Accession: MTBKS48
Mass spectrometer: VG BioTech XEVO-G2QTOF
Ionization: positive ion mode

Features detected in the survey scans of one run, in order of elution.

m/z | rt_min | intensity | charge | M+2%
505.334 | 11.00 | 4.6e2 | - | -
203.108 | 11.00 | 8.4e2 | - | -
641.437 | 11.00 | 6.8e2 | - | -
232.104 | 11.00 | 4.8e2 | - | -
602.443 | 11.00 | 4.4e2 | - | -
333.305 | 11.00 | 4.3e2 | - | -
573.397 | 11.00 | 4.3e2 | - | -
658.498 | 11.00 | 4.1e2 | - | -
371.256 | 11.01 | 8.6e2 | - | -
317.215 | 11.01 | 6.0e2 | - | -
465.393 | 11.01 | 6.0e2 | - | -
649.420 | 11.01 | 4.5e2 | - | -
460.310 | 11.01 | 7.1e2 | - | -
554.467 | 11.01 | 5.8e2 | - | -
756.542 | 11.01 | 1.1e3 | - | -
465.379 | 11.01 | 9.7e2 | - | -
467.416 | 11.01 | 9.4e2 | - | -
847.451 | 11.01 | 7.7e2 | - | -
1008.538 | 11.01 | 7.6e2 | - | -
583.439 | 11.01 | 7.6e2 | - | -
378.327 | 11.01 | 4.7e2 | - | -
697.413 | 11.01 | 7.9e2 | 1 | -
679.442 | 11.01 | 5.8e2 | - | -
467.401 | 11.01 | 4.6e2 | - | -
383.222 | 11.01 | 8.3e2 | - | -
716.573 | 11.01 | 7.4e2 | 1 | -
631.395 | 11.01 | 5.1e2 | - | -
537.157 | 11.01 | 4.9e2 | - | -
723.468 | 11.01 | 4.3e2 | - | -
618.431 | 11.02 | 1.2e3 | - | -
305.176 | 11.02 | 1.0e3 | - | -
438.381 | 11.02 | 6.0e2 | - | -
847.434 | 11.02 | 5.6e2 | - | -
175.074 | 11.02 | 5.1e2 | - | -
613.424 | 11.02 | 4.5e2 | - | -
283.259 | 11.02 | 4.4e2 | - | -
756.572 | 11.02 | 4.4e2 | - | -
526.427 | 11.02 | 1.0e3 | - | -
536.164 | 11.02 | 7.6e2 | - | -
371.262 | 11.02 | 6.0e2 | - | -
